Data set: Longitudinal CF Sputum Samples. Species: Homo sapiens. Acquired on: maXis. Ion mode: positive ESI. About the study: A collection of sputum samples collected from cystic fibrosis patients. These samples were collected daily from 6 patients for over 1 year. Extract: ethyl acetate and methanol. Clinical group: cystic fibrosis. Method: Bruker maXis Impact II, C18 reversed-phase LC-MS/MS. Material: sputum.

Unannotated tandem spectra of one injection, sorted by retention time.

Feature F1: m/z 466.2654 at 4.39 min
Mass | abundance %
86.0928 | 34
131.9756 | 5
132.1001 | 28
143.1228 | 5
156.0784 | 7
159.0903 | 100
160.1148 | 8
174.0882 | 10
187.0803 | 10
187.1074 | 22
194.0999 | 5
203.0830 | 5
244.1249 | 5
245.1924 | 8
255.1485 | 10
269.1574 | 11
270.1666 | 6
272.1760 | 38
273.1756 | 10
287.1634 | 9
296.0957 | 6
297.1541 | 8
298.1489 | 5
300.1663 | 25
301.1673 | 5
302.2131 | 5
315.1689 | 15
317.1573 | 6
340.1628 | 6
355.1771 | 12
370.1764 | 12
373.1892 | 35
374.1920 | 10
400.1016 | 6
415.2010 | 5
456.2155 | 7

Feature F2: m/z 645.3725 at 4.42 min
Mass | abundance %
185.0901 | 9
189.0832 | 13
201.1194 | 9
206.1053 | 10
220.1464 | 9
227.1846 | 10
229.1145 | 17
229.1497 | 42
252.1426 | 9
264.1569 | 9
283.1046 | 9
316.1655 | 10
339.1673 | 10
342.2437 | 11
353.2338 | 10
385.2065 | 9
401.2008 | 12
406.0150 | 9
409.2597 | 10
411.8540 | 10
426.2377 | 9
474.7644 | 11
495.2239 | 10
517.8038 | 11
527.7151 | 9
527.8238 | 10
545.0208 | 9
567.4396 | 9
573.8318 | 10
612.8618 | 10
625.3315 | 16
625.9648 | 13
634.4908 | 12
639.0001 | 9
642.2938 | 9
645.3691 | 100

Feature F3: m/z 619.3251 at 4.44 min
Mass | abundance %
120.0814 | 39
120.1056 | 21
131.1134 | 18
143.0807 | 18
143.1322 | 27
166.0577 | 19
171.1072 | 19
187.1375 | 19
188.0854 | 18
201.1199 | 20
207.1109 | 71
229.1148 | 32
233.1633 | 18
244.1372 | 33
256.1447 | 19
289.9388 | 19
302.1490 | 100
302.1850 | 27
303.1558 | 33
304.0980 | 20
327.1273 | 22
327.2332 | 20
338.6576 | 19
387.1768 | 19
397.7053 | 24
455.9756 | 18
475.9897 | 23
477.9992 | 21
520.2336 | 18
540.0015 | 55
553.1547 | 21
554.0084 | 19
557.7990 | 20
564.3054 | 18
572.1388 | 18
573.1827 | 19

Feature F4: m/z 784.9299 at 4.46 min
Mass | abundance %
86.0907 | 15
166.0840 | 10
186.1196 | 33
213.1588 | 15
214.1167 | 53
229.1569 | 10
251.1062 | 10
279.1729 | 35
280.1673 | 12
285.1864 | 10
313.1879 | 50
350.7095 | 12
392.2533 | 12
455.2746 | 11
524.7489 | 12
530.3023 | 13
554.3311 | 25
572.3313 | 11
589.3222 | 29
595.8423 | 17
596.3318 | 16
619.9413 | 11
625.2833 | 11
632.3414 | 18
632.8502 | 12
645.8478 | 23
679.3630 | 12
679.8772 | 11
702.3876 | 35
702.8998 | 36
703.3824 | 11
764.1880 | 13
778.3835 | 11
781.3583 | 10
783.0405 | 11
784.9291 | 100

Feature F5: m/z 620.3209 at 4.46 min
Mass | abundance %
120.0789 | 10
132.1010 | 12
136.0716 | 16
153.0882 | 9
166.0834 | 12
201.0702 | 11
207.1113 | 76
208.1165 | 10
214.1158 | 12
215.1360 | 13
229.1170 | 12
233.1586 | 16
235.1071 | 100
247.1390 | 9
302.1520 | 27
328.1199 | 12
334.1819 | 32
342.2016 | 11
361.0886 | 10
365.7267 | 10
502.2856 | 10
506.8015 | 12
507.2706 | 9
532.2930 | 9
534.3292 | 11
545.2175 | 11
547.2636 | 9
554.7598 | 12
564.3195 | 54
565.3148 | 15
576.0927 | 13
603.7278 | 12
608.6353 | 11
612.5434 | 11
618.7847 | 12
620.3205 | 50

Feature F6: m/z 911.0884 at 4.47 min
Mass | abundance %
187.1413 | 21
373.2363 | 8
385.1390 | 10
461.2769 | 8
633.3062 | 14
659.8392 | 9
682.3669 | 9
691.3973 | 12
717.3763 | 8
745.0814 | 9
766.0042 | 13
771.4891 | 9
806.2258 | 8
819.0519 | 10
824.3815 | 9
834.0428 | 9
837.2494 | 12
846.8418 | 8
851.0504 | 9
860.0068 | 10
860.9482 | 10
867.0662 | 16
867.7246 | 13
876.4383 | 11
879.0520 | 11
894.4174 | 9
902.7770 | 10
904.7533 | 10
904.7870 | 18
905.4003 | 10
906.0562 | 10
907.1163 | 8
908.3856 | 9
908.4479 | 10
908.9873 | 12
911.0848 | 100

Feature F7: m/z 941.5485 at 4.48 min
Mass | abundance %
199.1041 | 10
212.0954 | 11
229.1647 | 11
296.1705 | 12
371.2209 | 9
375.1617 | 9
422.2188 | 11
487.2290 | 25
488.2429 | 11
507.2463 | 9
535.2840 | 10
555.2853 | 10
556.3056 | 11
572.3249 | 15
574.7122 | 9
583.2866 | 44
600.3149 | 27
600.3765 | 10
601.3326 | 17
655.1744 | 10
668.3728 | 13
685.4028 | 11
686.4211 | 14
696.3763 | 75
697.3721 | 21
698.3747 | 10
713.3950 | 100
713.4884 | 10
714.3986 | 25
715.4090 | 18
748.6887 | 10
773.7153 | 10
840.4901 | 9
874.2497 | 9
897.4397 | 13
941.5428 | 62

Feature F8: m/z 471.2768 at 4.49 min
Mass | abundance %
117.0893 | 9
120.0765 | 6
122.0831 | 6
157.1114 | 6
171.0616 | 7
174.0937 | 6
199.1740 | 6
219.0843 | 13
229.1541 | 100
242.1188 | 6
243.1401 | 6
245.1290 | 7
246.0974 | 13
251.1908 | 6
253.0992 | 7
258.0837 | 6
260.1066 | 6
285.1620 | 6
293.9839 | 6
303.1049 | 10
316.1660 | 7
317.0318 | 6
329.1178 | 7
338.1817 | 7
345.1422 | 6
357.1214 | 11
371.1783 | 11
374.1491 | 11
375.0592 | 8
378.1920 | 8
384.1794 | 6
390.4715 | 7
417.2664 | 10
437.2844 | 6
450.2197 | 6
469.3217 | 7

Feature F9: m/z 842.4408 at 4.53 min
Mass | abundance %
165.0973 | 14
242.1489 | 12
265.1660 | 10
276.1381 | 20
309.1066 | 9
356.1715 | 10
361.2229 | 10
389.2150 | 10
440.2114 | 9
445.2174 | 9
499.7510 | 11
505.2834 | 12
529.3523 | 11
539.2732 | 9
582.2712 | 11
589.2839 | 10
597.2258 | 9
597.3003 | 11
600.7999 | 11
683.4490 | 9
687.3618 | 11
696.3544 | 12
697.3233 | 10
715.2589 | 10
724.2383 | 9
742.3994 | 12
745.4013 | 11
759.8944 | 9
764.8448 | 10
765.6428 | 9
838.4225 | 16
838.9833 | 9
839.4529 | 28
840.4666 | 9
840.7635 | 9
842.4361 | 100

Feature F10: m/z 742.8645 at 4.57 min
Mass | abundance %
86.0966 | 7
202.0786 | 8
219.1404 | 7
246.0889 | 38
247.0873 | 10
258.1414 | 6
288.1986 | 19
316.0932 | 11
331.1393 | 7
333.1229 | 40
334.1183 | 9
340.2042 | 7
349.1463 | 11
417.2444 | 10
435.1753 | 13
452.2021 | 11
463.1797 | 11
480.1876 | 22
535.2590 | 8
550.2310 | 7
563.2666 | 8
564.3145 | 35
579.2651 | 12
590.9685 | 7
620.3129 | 9
677.3170 | 13
677.4065 | 9
677.8116 | 9
678.8050 | 7
679.3911 | 7
722.9549 | 8
725.3514 | 7
733.8563 | 20
734.3605 | 18
734.8692 | 7
742.8635 | 100

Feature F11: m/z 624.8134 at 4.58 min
Mass | abundance %
132.0985 | 3
174.1275 | 3
185.0928 | 3
185.1646 | 7
187.1408 | 13
201.1279 | 4
213.1580 | 9
215.1367 | 7
231.0993 | 3
240.1311 | 3
247.1105 | 18
248.1241 | 4
267.0979 | 3
274.8892 | 3
302.1707 | 5
328.1939 | 4
342.1961 | 4
360.2025 | 3
365.2199 | 3
398.2162 | 5
414.1874 | 3
437.8210 | 3
469.2082 | 3
482.1741 | 4
484.2015 | 3
501.2622 | 4
504.6647 | 3
533.8307 | 3
539.9991 | 6
540.9376 | 4
568.8802 | 3
595.5455 | 4
609.8513 | 3
617.6293 | 3
622.0269 | 100
623.0362 | 29

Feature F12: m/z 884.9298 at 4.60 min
Mass | abundance %
120.0778 | 17
215.1392 | 10
229.1544 | 16
258.1126 | 10
350.1576 | 13
351.1810 | 8
357.0510 | 10
363.1465 | 22
364.1534 | 8
387.2554 | 8
434.1890 | 18
437.2667 | 9
449.2196 | 14
639.1775 | 9
643.2563 | 19
677.2895 | 10
703.3730 | 10
703.8547 | 8
782.9120 | 10
787.9049 | 12
796.2271 | 8
796.8727 | 21
797.3918 | 11
801.7677 | 10
832.4028 | 21
832.6583 | 11
832.9120 | 28
836.9376 | 10
854.9466 | 10
872.6338 | 8
875.9241 | 10
876.4167 | 14
876.9376 | 9
878.4131 | 8
881.9882 | 14
884.9239 | 100

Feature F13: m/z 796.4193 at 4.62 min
Mass | abundance %
144.0632 | 13
189.0847 | 15
229.1496 | 16
260.0880 | 13
262.1648 | 13
263.1386 | 19
303.2245 | 13
319.1277 | 14
324.1656 | 14
346.1155 | 35
356.2215 | 16
370.2391 | 13
431.2055 | 21
435.2701 | 25
459.2088 | 97
460.2101 | 29
563.3315 | 18
572.2906 | 22
583.2784 | 14
603.1819 | 13
624.8624 | 17
652.3536 | 14
657.3383 | 51
664.3627 | 24
665.4062 | 14
675.5557 | 21
688.4001 | 13
699.8784 | 20
700.3830 | 14
708.8006 | 13
713.8867 | 23
717.3216 | 15
742.3884 | 14
777.4626 | 22
792.4052 | 13
796.4180 | 100

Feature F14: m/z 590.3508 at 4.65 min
Mass | abundance %
106.0477 | 9
129.0677 | 9
201.1201 | 37
212.1089 | 19
215.1401 | 9
228.1459 | 8
229.1158 | 76
230.1208 | 20
263.1024 | 9
270.1874 | 11
284.2028 | 9
298.1982 | 9
314.2144 | 8
325.1879 | 13
342.2035 | 100
343.2125 | 14
377.2055 | 8
411.2709 | 13
426.0197 | 8
427.7728 | 8
441.2672 | 29
442.2691 | 55
443.2682 | 14
484.8785 | 11
494.2329 | 9
497.3080 | 9
509.2690 | 19
509.3235 | 8
510.2708 | 13
511.2618 | 11
517.3091 | 9
526.2936 | 10
531.0800 | 9
555.3606 | 13
563.5715 | 10
572.6285 | 10

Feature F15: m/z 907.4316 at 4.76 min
Mass | abundance %
136.0728 | 10
246.0908 | 12
247.0841 | 9
258.1072 | 12
301.1502 | 11
319.1833 | 11
325.1973 | 11
466.2683 | 10
486.7760 | 12
537.7256 | 10
612.3168 | 10
616.3224 | 10
662.2888 | 11
667.0410 | 12
668.3311 | 11
682.3417 | 17
682.4229 | 10
683.3315 | 10
684.8797 | 10
693.2890 | 13
705.3394 | 10
706.6271 | 12
733.8430 | 14
769.8412 | 11
776.4926 | 17
796.0685 | 12
805.7474 | 11
815.7767 | 11
854.8745 | 10
862.4139 | 19
863.4074 | 12
865.9348 | 11
892.0898 | 19
898.4123 | 19
900.3851 | 10
907.4359 | 100

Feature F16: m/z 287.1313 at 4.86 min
Mass | abundance %
115.0013 | 4
121.1012 | 4
126.9737 | 4
139.0025 | 5
143.0849 | 4
145.0954 | 5
161.0203 | 5
165.0685 | 59
166.0754 | 100
167.0825 | 5
199.0501 | 6
201.0450 | 15
202.0443 | 5
213.0858 | 4
253.0732 | 3

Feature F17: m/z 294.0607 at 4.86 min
Mass | abundance %
122.9985 | 10
124.0057 | 3
124.9943 | 3
128.0617 | 8
129.0684 | 16
134.9578 | 2
145.0622 | 3
158.9743 | 100
159.9792 | 10
160.9715 | 76
161.9759 | 4
162.0197 | 3
162.9703 | 8
205.1016 | 3
240.0655 | 2

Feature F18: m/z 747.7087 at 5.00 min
Mass | abundance %
159.0588 | 6
201.0725 | 6
218.0951 | 11
246.0889 | 49
247.0962 | 8
248.0889 | 6
333.1247 | 22
334.1163 | 10
349.1569 | 7
452.2027 | 7
462.1877 | 11
463.1674 | 9
480.1847 | 8
522.2951 | 11
551.2605 | 8
564.2280 | 6
579.2620 | 8
580.2750 | 6
605.5477 | 16
606.5496 | 7
610.2889 | 6
646.3459 | 9
660.3622 | 20
670.3856 | 6
703.3710 | 11
703.6876 | 8
710.2221 | 6
712.3425 | 5
720.3887 | 6
741.3602 | 12
741.6931 | 26
742.0255 | 12
742.0789 | 8
742.3705 | 13
743.0402 | 8
747.7114 | 100

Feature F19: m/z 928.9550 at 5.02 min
Mass | abundance %
86.0932 | 7
235.0985 | 7
240.1333 | 7
250.1089 | 7
255.1318 | 7
277.0319 | 11
281.1562 | 8
331.1999 | 6
345.1975 | 17
373.1980 | 12
374.2036 | 9
428.1999 | 7
433.2143 | 7
449.2694 | 8
501.1422 | 9
504.2146 | 7
564.3170 | 20
565.3198 | 10
579.3227 | 7
591.6844 | 8
655.5876 | 6
667.8796 | 7
742.9245 | 9
786.9171 | 7
796.9229 | 11
820.4044 | 7
835.9374 | 9
836.9756 | 9
851.3685 | 7
890.2123 | 8
909.4392 | 9
919.5914 | 6
924.6909 | 10
925.0204 | 15
926.0202 | 7
928.9536 | 100

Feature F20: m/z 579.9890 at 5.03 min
Mass | abundance %
86.0978 | 10
129.0649 | 7
129.1018 | 4
131.0453 | 5
157.1058 | 5
158.9739 | 9
160.9724 | 4
165.0494 | 5
196.9959 | 4
197.0836 | 4
220.0997 | 4
233.0721 | 5
259.1114 | 4
261.1761 | 4
275.0392 | 100
276.0396 | 15
276.0947 | 4
277.0374 | 37
278.0417 | 12
279.0387 | 5
307.1823 | 5
360.0117 | 5
434.7420 | 5
440.1551 | 4
450.2306 | 6
478.7100 | 5
485.1719 | 4
486.2628 | 4
510.2521 | 4
512.9664 | 4
521.2626 | 7
524.9299 | 4
549.0091 | 6
561.2221 | 4
564.2902 | 3
569.8105 | 5

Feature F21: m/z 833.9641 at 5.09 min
Mass | abundance %
201.1206 | 10
204.0859 | 10
262.1217 | 13
276.1321 | 9
322.1418 | 20
341.7164 | 9
343.2182 | 10
361.2430 | 9
390.1735 | 9
450.2381 | 43
450.2810 | 9
454.2460 | 8
519.2208 | 10
563.3161 | 25
564.3123 | 12
565.3083 | 12
609.3392 | 10
649.6570 | 9
658.4280 | 9
662.3919 | 19
666.9177 | 11
667.2901 | 12
668.4294 | 11
693.8509 | 10
700.6851 | 10
746.9216 | 17
747.4060 | 12
773.3989 | 11
775.4859 | 31
776.4742 | 10
778.4629 | 12
779.3538 | 15
824.9734 | 11
825.4610 | 9
828.6000 | 9
833.9612 | 100

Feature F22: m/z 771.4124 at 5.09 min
Mass | abundance %
120.0787 | 17
159.1102 | 7
171.0777 | 9
182.0802 | 6
330.9584 | 8
345.1505 | 11
370.0850 | 7
455.2651 | 7
481.2287 | 8
498.2619 | 8
568.2411 | 7
610.8220 | 6
612.2741 | 7
620.0881 | 7
631.5622 | 7
632.2316 | 8
634.8281 | 10
649.7854 | 6
662.4989 | 9
684.2652 | 11
684.9209 | 8
687.8635 | 13
711.6107 | 8
712.2111 | 13
719.9444 | 7
721.8788 | 7
735.3165 | 8
738.4037 | 10
741.3638 | 7
760.6295 | 13
761.0648 | 7
767.1514 | 8
767.4482 | 7
768.7244 | 8
769.1270 | 7
771.4186 | 100

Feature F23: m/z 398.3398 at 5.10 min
Mass | abundance %
97.0665 | 14
110.0705 | 14
139.0942 | 6
143.0870 | 8
176.1128 | 5
177.1162 | 8
225.0913 | 7
227.1738 | 7
246.0689 | 6
249.0909 | 7
266.1243 | 6
271.9278 | 7
338.1448 | 6
398.3385 | 100

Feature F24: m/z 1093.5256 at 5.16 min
Mass | abundance %
82.9464 | 9
168.0404 | 9
204.0999 | 6
206.0499 | 10
239.0761 | 8
294.1593 | 6
332.2660 | 7
476.2249 | 9
784.5502 | 9
874.9502 | 11
892.4661 | 6
935.8358 | 9
946.8552 | 7
955.4416 | 6
955.9765 | 7
956.4666 | 6
964.9626 | 11
979.0875 | 6
979.1922 | 7
988.3531 | 6
996.5769 | 6
1007.5355 | 6
1014.3382 | 7
1026.2902 | 5
1047.9646 | 6
1048.2046 | 10
1083.9230 | 8
1093.5232 | 100

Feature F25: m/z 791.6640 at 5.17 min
Mass | abundance %
136.0685 | 6
173.1370 | 7
185.1659 | 5
219.1310 | 8
258.1108 | 6
466.2484 | 6
491.2671 | 6
530.1002 | 6
558.9681 | 6
576.1456 | 6
579.3235 | 6
580.2604 | 7
598.3210 | 7
603.5319 | 18
604.5311 | 7
605.5469 | 100
606.5585 | 40
607.5583 | 14
656.3734 | 9
663.3770 | 7
664.9752 | 6
685.7065 | 8
700.3885 | 7
712.3225 | 7
713.7864 | 7
740.6473 | 6
750.6518 | 6
755.3092 | 10
762.1557 | 6
766.7039 | 8
777.1357 | 6
781.8736 | 7
785.4529 | 7
789.4142 | 6
789.7662 | 7
790.0762 | 11

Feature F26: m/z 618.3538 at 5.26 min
Mass | abundance %
86.0902 | 39
130.0627 | 54
132.1015 | 47
159.0872 | 36
165.0741 | 44
182.0753 | 39
198.1226 | 47
201.0725 | 46
213.1571 | 54
231.1718 | 100
243.1015 | 41
262.1213 | 54
275.1533 | 42
301.1065 | 54
311.1305 | 60
340.1869 | 41
348.0673 | 38
373.1223 | 39
384.9408 | 54
407.6849 | 44
420.7126 | 57
429.1053 | 46
430.1583 | 39
430.9771 | 40
446.7345 | 54
491.2531 | 40
499.1288 | 37
503.2054 | 38
526.7399 | 45
545.9563 | 56
554.8032 | 39
557.9925 | 44
579.1207 | 38
599.0206 | 47
601.2126 | 49
605.5278 | 69

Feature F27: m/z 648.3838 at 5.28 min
Mass | abundance %
120.0809 | 10
147.1122 | 7
174.0928 | 7
185.0914 | 7
218.1405 | 9
226.1588 | 6
227.1599 | 8
227.8638 | 5
229.1530 | 100
231.1495 | 6
244.1658 | 7
284.1043 | 7
287.1628 | 6
297.1635 | 6
315.1600 | 9
368.2094 | 8
371.2265 | 6
391.9761 | 6
428.2433 | 6
440.2068 | 6
442.2602 | 9
483.2652 | 8
499.2749 | 6
503.0194 | 9
511.2666 | 7
515.9110 | 11
522.2940 | 6
528.8767 | 6
569.0145 | 5
598.3560 | 11
599.2959 | 8
599.3498 | 9
612.3737 | 7
633.8580 | 8
644.0269 | 12
646.6317 | 6

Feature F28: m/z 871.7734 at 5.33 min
Mass | abundance %
127.0841 | 9
181.0849 | 8
201.1194 | 8
203.0642 | 11
217.0861 | 7
251.2009 | 7
373.1865 | 9
375.1714 | 9
427.2588 | 7
440.7035 | 11
495.2755 | 8
500.2315 | 9
510.2880 | 10
546.0038 | 8
595.8176 | 9
617.3898 | 7
660.3812 | 9
660.8493 | 9
681.8466 | 12
687.6075 | 7
704.0562 | 13
705.3945 | 8
749.3589 | 7
755.3215 | 9
776.4404 | 9
783.0007 | 10
785.7610 | 7
805.4589 | 8
814.1059 | 10
815.1022 | 7
829.2885 | 9
857.7526 | 8
861.7173 | 12
868.5227 | 10
869.6888 | 10
871.7669 | 100

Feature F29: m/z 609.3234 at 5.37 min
Mass | abundance %
92.0575 | 9
136.0746 | 100
169.0939 | 13
171.0753 | 15
179.0672 | 8
182.0986 | 8
188.0990 | 11
197.0808 | 7
213.1585 | 7
216.0966 | 20
242.1476 | 11
253.1176 | 28
277.1504 | 9
325.1779 | 6
353.2229 | 11
372.2241 | 7
390.6809 | 7
394.2531 | 6
395.2536 | 8
411.1613 | 7
413.2592 | 7
414.2742 | 8
432.2268 | 10
440.2779 | 7
466.3114 | 11
472.2324 | 8
472.7304 | 15
473.7379 | 8
483.2411 | 7
506.3094 | 7
537.7524 | 7
545.2654 | 7
571.7848 | 9
580.8147 | 8
588.8486 | 8
592.3218 | 9

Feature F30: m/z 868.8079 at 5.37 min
Mass | abundance %
86.0998 | 19
150.0631 | 21
175.0901 | 45
181.0814 | 21
203.0893 | 39
260.1092 | 81
262.1108 | 22
302.1616 | 20
345.1950 | 91
346.1954 | 23
373.1897 | 100
374.1938 | 35
375.1844 | 28
440.2568 | 19
504.2429 | 39
606.5840 | 24
618.2802 | 21
636.8795 | 23
703.3638 | 26
704.3860 | 57
705.3839 | 19
718.4270 | 22
746.0806 | 20
747.1238 | 28
747.3843 | 22
750.4432 | 23
776.4227 | 36
781.0828 | 25
804.7515 | 24
813.4656 | 28
813.7762 | 73
814.9655 | 20
836.7571 | 20
848.7490 | 20
866.1379 | 22
868.8077 | 32
